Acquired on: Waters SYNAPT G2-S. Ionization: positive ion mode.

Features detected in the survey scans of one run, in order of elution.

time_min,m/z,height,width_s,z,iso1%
2.64,247.134,1.0e3,8,-,-
2.64,188.107,8.7e2,17,-,-
2.64,207.065,7.9e2,7,-,-
2.64,201.127,7.3e2,14,-,-
2.64,229.123,6.4e2,17,-,-
2.64,145.089,5.6e2,5,-,-
2.64,240.123,5.1e2,21,-,-
2.64,297.168,4.8e2,7,-,-
2.64,292.157,4.6e2,10,-,-
2.64,360.164,4.3e2,7,-,-
2.64,236.165,4.0e2,7,-,-
2.64,309.166,3.7e2,8,-,-
2.64,259.134,3.7e2,10,-,-
2.64,181.049,3.5e2,8,-,-
2.66,242.139,8.8e3,4,1,14
2.66,244.155,5.8e3,4,-,-
2.66,123.117,4.9e3,4,-,-
2.66,266.137,4.9e3,4,-,-
2.66,264.121,3.7e3,4,-,-
2.66,169.123,3.5e3,4,-,-
2.66,221.129,3.3e3,6,-,-
2.66,151.112,2.9e3,4,-,-
2.66,167.107,2.5e3,7,-,-
2.66,196.133,1.7e3,4,-,-
2.66,235.133,1.4e3,12,-,-
2.66,193.133,1.3e3,5,-,-
2.66,176.108,6.0e2,10,-,-
2.66,193.160,5.8e2,6,-,-
2.66,130.087,5.4e2,7,-,-
2.66,280.097,5.1e2,17,-,-
2.68,226.144,9.2e3,5,-,-
2.68,469.074,7.6e3,5,-,-
2.68,287.056,1.3e3,5,-,-
2.68,293.041,1.1e3,5,-,-
2.68,273.167,9.8e2,7,-,-
2.68,330.227,4.8e2,13,-,-
2.68,229.141,4.5e2,16,-,-
2.68,279.159,3.8e2,13,-,-
2.69,445.076,8.7e3,5,1,17
2.69,173.133,3.2e3,5,-,-
